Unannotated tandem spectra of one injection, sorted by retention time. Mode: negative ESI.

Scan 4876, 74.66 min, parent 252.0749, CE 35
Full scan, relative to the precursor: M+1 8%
{"data": {"174.037": 112, "206.103": 112, "207.111": 676, "208.113": 999, "208.974": 620, "222.137": 295, "223.090": 770, "224.157": 585, "232.986": 306, "234.109": 143}}

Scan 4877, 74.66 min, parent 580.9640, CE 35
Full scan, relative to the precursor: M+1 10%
{"data": {"269.030": 282, "281.019": 841, "331.001": 999, "381.094": 954, "443.140": 189, "517.252": 210, "533.982": 294, "534.674": 243, "561.044": 200, "562.414": 476}}

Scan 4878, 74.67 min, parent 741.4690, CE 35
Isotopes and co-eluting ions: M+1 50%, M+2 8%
{"data": {"277.262": 92, "279.278": 58, "487.252": 41, "505.226": 999, "637.127": 21}}

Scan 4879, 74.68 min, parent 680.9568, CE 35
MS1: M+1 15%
{"data": {"252.238": 284, "331.094": 999, "381.033": 992, "619.222": 237, "634.490": 419, "635.670": 303, "637.427": 436, "649.096": 368, "660.970": 617, "662.586": 848}}

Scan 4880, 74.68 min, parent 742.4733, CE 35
{"data": {"278.326": 102, "489.065": 22, "505.252": 999, "506.371": 645, "638.116": 30, "694.272": 28, "695.705": 28, "696.555": 49, "698.310": 37, "706.286": 31}}

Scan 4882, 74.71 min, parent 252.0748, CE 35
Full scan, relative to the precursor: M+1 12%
{"data": {"149.183": 80, "195.185": 83, "206.123": 102, "207.128": 581, "208.014": 511, "209.266": 361, "221.941": 177, "223.139": 999, "224.164": 364, "234.048": 121}}

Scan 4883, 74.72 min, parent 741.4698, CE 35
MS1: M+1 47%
{"data": {"277.206": 108, "505.283": 999, "723.058": 33}}

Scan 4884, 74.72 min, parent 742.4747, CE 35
{"data": {"278.228": 31, "280.305": 28, "463.454": 29, "488.333": 54, "505.370": 999, "506.415": 803, "598.348": 32, "696.119": 112, "718.941": 32, "724.406": 46}}

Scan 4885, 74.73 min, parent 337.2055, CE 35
{"data": {"97.002": 210, "122.866": 70, "233.058": 44, "266.072": 67, "293.254": 479, "301.305": 48, "309.133": 60, "317.297": 72, "319.204": 999, "320.399": 84}}

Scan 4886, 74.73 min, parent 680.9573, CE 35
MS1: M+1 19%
{"data": {"269.030": 310, "280.995": 677, "431.009": 999, "510.924": 358, "616.932": 274, "620.496": 228, "635.308": 578, "637.402": 498, "653.468": 169, "662.258": 342}}

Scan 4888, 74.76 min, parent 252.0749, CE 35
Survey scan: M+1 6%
{"data": {"180.041": 24, "206.076": 23, "207.148": 43, "208.183": 146, "209.190": 39, "223.072": 123, "223.993": 68, "233.139": 25, "234.013": 24, "252.074": 999}}

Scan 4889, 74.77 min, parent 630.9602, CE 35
{"data": {"380.987": 390, "415.082": 499, "543.093": 837, "585.263": 835, "585.959": 761, "587.391": 698, "595.200": 478, "599.895": 410, "612.428": 999, "613.484": 742}}

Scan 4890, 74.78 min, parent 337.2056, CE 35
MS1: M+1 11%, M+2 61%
{"data": {"96.933": 721, "122.899": 65, "155.097": 87, "261.184": 68, "276.227": 62, "277.114": 92, "278.981": 79, "293.193": 665, "294.291": 136, "319.283": 999}}

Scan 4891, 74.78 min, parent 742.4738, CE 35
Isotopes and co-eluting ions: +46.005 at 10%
{"data": {"253.232": 45, "278.255": 159, "412.161": 72, "505.321": 999, "506.269": 615, "658.014": 29, "696.080": 68, "696.687": 35, "722.848": 49, "723.641": 43}}

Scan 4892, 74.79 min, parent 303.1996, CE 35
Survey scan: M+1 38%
{"data": {"285.234": 999, "287.301": 27}}

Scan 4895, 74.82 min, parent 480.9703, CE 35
{"data": {"169.049": 156, "219.018": 301, "253.250": 109, "281.053": 999, "331.111": 916, "420.826": 310, "425.029": 187, "445.339": 219, "462.364": 156, "463.267": 524}}

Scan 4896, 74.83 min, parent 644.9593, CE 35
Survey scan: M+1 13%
{"data": {"581.011": 999, "598.395": 76, "599.660": 22, "600.465": 41, "608.515": 41, "625.220": 43, "626.455": 67}}

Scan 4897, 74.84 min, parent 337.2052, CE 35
{"data": {"96.960": 390, "122.980": 64, "267.316": 60, "273.284": 62, "275.335": 65, "279.163": 63, "293.112": 746, "317.328": 120, "318.657": 169, "319.282": 999}}

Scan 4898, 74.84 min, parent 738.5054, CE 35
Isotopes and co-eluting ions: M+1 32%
{"data": {"279.295": 999, "458.428": 51, "459.054": 73, "464.222": 59, "486.219": 49, "616.275": 38, "631.177": 111, "675.145": 55, "692.274": 146, "719.982": 37}}

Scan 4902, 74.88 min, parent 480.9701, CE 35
{"data": {"169.045": 428, "281.053": 999, "293.254": 260, "331.120": 239, "435.117": 449, "441.272": 262, "444.370": 517, "445.313": 325, "461.110": 208, "463.243": 625}}

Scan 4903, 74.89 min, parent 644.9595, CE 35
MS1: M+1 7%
{"data": {"278.999": 22, "580.956": 999, "598.629": 32, "608.414": 63, "624.977": 37, "626.038": 30, "627.255": 47}}

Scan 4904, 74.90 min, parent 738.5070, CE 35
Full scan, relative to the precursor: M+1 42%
{"data": {"279.253": 999, "402.356": 65, "476.174": 207, "631.090": 244, "633.948": 110, "648.936": 89, "679.691": 58, "692.032": 76, "719.369": 137, "720.418": 141}}

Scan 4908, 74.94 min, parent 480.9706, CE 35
{"data": {"168.883": 509, "218.774": 160, "281.157": 948, "331.034": 999, "419.334": 211, "434.265": 174, "436.285": 156, "437.141": 154, "444.750": 194, "463.352": 390}}

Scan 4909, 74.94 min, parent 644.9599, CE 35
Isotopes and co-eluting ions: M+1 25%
{"data": {"581.120": 999, "598.474": 26, "600.771": 26, "627.148": 24}}

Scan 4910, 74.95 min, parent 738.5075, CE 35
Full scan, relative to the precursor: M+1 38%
{"data": {"279.241": 999, "417.127": 36, "428.191": 54, "493.598": 33, "517.184": 43, "521.470": 39, "631.006": 151, "635.081": 82, "720.190": 99, "733.039": 86}}

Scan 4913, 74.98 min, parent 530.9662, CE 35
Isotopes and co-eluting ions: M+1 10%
{"data": {"269.042": 537, "281.104": 693, "331.038": 999, "434.083": 437, "462.728": 279, "468.009": 345, "485.299": 515, "494.314": 343, "510.983": 302, "513.382": 721}}

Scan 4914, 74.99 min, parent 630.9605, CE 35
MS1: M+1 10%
{"data": {"369.272": 418, "421.421": 416, "540.959": 491, "545.486": 410, "566.385": 409, "570.577": 586, "585.012": 999, "602.225": 453, "607.311": 790, "611.047": 406}}

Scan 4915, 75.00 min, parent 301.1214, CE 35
{"data": {"227.257": 112, "238.279": 45, "241.250": 60, "255.018": 127, "256.199": 125, "257.279": 243, "267.311": 70, "283.128": 999, "284.204": 60, "285.247": 72}}

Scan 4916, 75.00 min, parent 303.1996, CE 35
{"data": {"285.187": 999, "287.316": 35}}

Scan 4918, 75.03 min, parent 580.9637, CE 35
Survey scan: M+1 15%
{"data": {"168.979": 193, "269.095": 452, "280.977": 658, "322.903": 166, "330.930": 523, "381.065": 999, "431.087": 270, "506.741": 172, "537.680": 225, "562.935": 195}}

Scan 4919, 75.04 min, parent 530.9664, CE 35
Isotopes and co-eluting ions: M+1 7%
{"data": {"281.110": 732, "331.086": 491, "434.299": 394, "435.374": 358, "469.352": 205, "479.755": 344, "486.283": 239, "494.191": 389, "495.261": 313, "512.246": 999}}

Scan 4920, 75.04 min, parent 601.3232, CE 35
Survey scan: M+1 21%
{"data": {"187.072": 120, "225.129": 32, "243.080": 26, "261.148": 58, "283.306": 21, "339.345": 26, "431.371": 999, "555.087": 95, "581.006": 124, "583.324": 190}}

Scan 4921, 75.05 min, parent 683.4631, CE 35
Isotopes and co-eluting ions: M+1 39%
{"data": {"253.093": 178, "277.229": 999, "415.019": 123, "421.500": 113, "511.104": 157, "607.052": 118, "636.649": 331, "639.031": 154, "663.075": 147, "665.248": 319}}

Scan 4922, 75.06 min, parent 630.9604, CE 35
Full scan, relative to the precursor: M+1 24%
{"data": {"280.981": 999, "369.238": 494, "430.895": 279, "458.191": 229, "481.060": 539, "570.163": 401, "585.030": 743, "591.127": 369, "593.796": 397, "612.397": 719}}

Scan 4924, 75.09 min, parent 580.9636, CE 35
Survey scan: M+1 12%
{"data": {"268.881": 185, "280.956": 172, "319.047": 193, "331.019": 999, "381.140": 500, "431.120": 149, "435.441": 169, "512.928": 171, "544.142": 251, "563.157": 631}}

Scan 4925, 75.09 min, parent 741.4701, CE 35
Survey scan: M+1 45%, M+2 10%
{"data": {"253.218": 28, "277.223": 76, "413.143": 55, "505.288": 999, "656.919": 25, "694.752": 48, "695.429": 25}}

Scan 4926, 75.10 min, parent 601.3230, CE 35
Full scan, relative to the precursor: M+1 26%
{"data": {"187.120": 65, "261.124": 106, "431.338": 999, "541.279": 36, "555.342": 38, "581.144": 39, "583.355": 172}}

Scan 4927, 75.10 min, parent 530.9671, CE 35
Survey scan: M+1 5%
{"data": {"219.067": 262, "281.072": 999, "331.058": 666, "434.218": 572, "484.307": 303, "485.473": 889, "494.145": 266, "501.050": 268, "510.777": 525, "513.237": 311}}

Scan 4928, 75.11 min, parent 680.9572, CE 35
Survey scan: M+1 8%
{"data": {"331.197": 346, "380.908": 582, "425.436": 387, "530.990": 753, "612.884": 562, "613.768": 530, "635.207": 999, "637.148": 397, "661.957": 428, "663.077": 481}}

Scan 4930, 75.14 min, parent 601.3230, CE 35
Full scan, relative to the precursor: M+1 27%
{"data": {"187.123": 80, "261.180": 67, "431.267": 999, "555.022": 23, "581.210": 31, "583.272": 170}}

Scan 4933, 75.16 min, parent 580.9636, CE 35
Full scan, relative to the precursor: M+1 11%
{"data": {"269.124": 165, "281.005": 999, "331.152": 505, "381.023": 621, "431.044": 186, "479.101": 170, "535.306": 128, "537.148": 238, "563.305": 192, "563.911": 168}}

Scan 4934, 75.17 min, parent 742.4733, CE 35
{"data": {"412.336": 69, "414.340": 53, "429.521": 35, "454.270": 33, "456.313": 34, "505.318": 999, "506.353": 734, "696.372": 31, "702.139": 59, "724.399": 34}}

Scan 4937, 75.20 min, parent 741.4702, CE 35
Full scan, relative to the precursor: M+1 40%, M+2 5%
{"data": {"277.295": 109, "413.298": 38, "505.336": 999}}

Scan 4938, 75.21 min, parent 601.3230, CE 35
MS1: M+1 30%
{"data": {"187.112": 39, "261.173": 76, "262.075": 28, "295.330": 23, "431.244": 428, "432.379": 999, "556.082": 65, "558.177": 29, "562.104": 34, "584.352": 185}}

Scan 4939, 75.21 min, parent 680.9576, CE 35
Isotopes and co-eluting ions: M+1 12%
{"data": {"279.193": 990, "280.905": 999, "331.295": 493, "448.173": 642, "583.173": 763, "590.258": 819, "634.863": 492, "635.699": 591, "636.468": 919, "662.438": 966}}

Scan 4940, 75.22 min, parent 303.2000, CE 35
{"data": {"285.275": 999, "287.348": 35}}

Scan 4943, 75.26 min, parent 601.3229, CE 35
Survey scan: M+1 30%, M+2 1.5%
{"data": {"187.139": 63, "188.123": 61, "261.054": 145, "262.129": 43, "431.357": 483, "432.387": 999, "556.205": 83, "558.343": 38, "583.759": 70, "584.462": 160}}

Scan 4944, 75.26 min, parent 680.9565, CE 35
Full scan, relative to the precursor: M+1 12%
{"data": {"281.041": 587, "331.118": 594, "378.852": 809, "404.079": 581, "480.911": 641, "483.226": 573, "584.537": 999, "635.124": 650, "636.469": 755, "663.500": 650}}

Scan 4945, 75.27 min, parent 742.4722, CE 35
{"data": {"277.321": 119, "412.230": 34, "473.121": 37, "487.297": 37, "505.366": 999, "506.288": 714, "581.236": 63, "692.906": 40, "724.394": 44, "733.653": 59}}

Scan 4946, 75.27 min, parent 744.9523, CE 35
{"data": {"255.205": 77, "256.277": 110, "277.223": 38, "279.255": 110, "280.326": 109, "507.252": 844, "508.292": 984, "509.302": 87, "681.068": 999, "725.051": 58}}

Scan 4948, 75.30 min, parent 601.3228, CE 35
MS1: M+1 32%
{"data": {"187.151": 39, "188.041": 43, "244.062": 32, "261.232": 69, "262.095": 56, "431.326": 433, "432.292": 999, "556.144": 110, "564.268": 37, "584.290": 126}}

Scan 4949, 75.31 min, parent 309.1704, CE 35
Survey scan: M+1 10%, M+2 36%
{"data": {"96.934": 91, "163.071": 85, "183.157": 126, "209.177": 461, "219.189": 980, "247.264": 109, "263.060": 130, "265.292": 327, "281.219": 999, "291.305": 294}}

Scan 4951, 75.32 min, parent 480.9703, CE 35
{"data": {"168.869": 499, "227.220": 265, "280.999": 999, "331.163": 755, "397.074": 352, "419.494": 367, "435.130": 280, "437.397": 477, "445.363": 274, "463.165": 801}}

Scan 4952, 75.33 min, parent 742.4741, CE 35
{"data": {"277.275": 106, "278.326": 92, "337.340": 37, "456.390": 38, "505.307": 999, "506.337": 887, "516.029": 44, "704.454": 43, "723.689": 77, "724.576": 60}}

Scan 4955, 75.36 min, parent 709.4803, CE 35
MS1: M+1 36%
{"data": {"279.302": 999, "280.335": 360, "447.294": 156, "448.359": 36, "507.134": 40, "631.999": 37, "635.986": 41, "646.085": 35, "664.451": 50, "678.758": 29}}

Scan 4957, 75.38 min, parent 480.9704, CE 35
{"data": {"219.015": 182, "281.144": 999, "331.113": 253, "434.295": 276, "435.509": 371, "436.524": 210, "437.463": 170, "444.180": 180, "445.151": 355, "463.484": 178}}

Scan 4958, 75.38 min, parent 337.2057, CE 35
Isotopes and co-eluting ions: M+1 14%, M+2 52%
{"data": {"96.929": 296, "243.301": 67, "245.238": 90, "291.293": 105, "293.156": 733, "294.100": 168, "295.235": 91, "316.931": 127, "319.233": 999, "320.280": 97}}

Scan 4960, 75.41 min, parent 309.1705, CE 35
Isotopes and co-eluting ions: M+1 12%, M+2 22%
{"data": {"162.088": 100, "183.153": 112, "209.138": 475, "219.240": 999, "237.245": 125, "247.260": 97, "263.181": 137, "265.210": 266, "281.176": 966, "291.236": 142}}

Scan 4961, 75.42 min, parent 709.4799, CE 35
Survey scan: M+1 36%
{"data": {"279.240": 999, "280.310": 464, "429.194": 49, "447.376": 239, "448.364": 139, "501.385": 28, "664.935": 28, "674.450": 41, "691.889": 65, "703.562": 35}}

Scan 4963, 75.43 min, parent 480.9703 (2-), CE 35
{"data": {"219.205": 681, "230.922": 514, "245.131": 484, "307.376": 357, "331.100": 999, "417.170": 351, "419.489": 480, "461.109": 580, "462.316": 799, "463.618": 650}}

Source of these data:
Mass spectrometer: LTQ-FT (Thermo Fisher Scientific)
Sample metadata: a blank or control run
Dataset: LC-MS analysis of parsley
Accession: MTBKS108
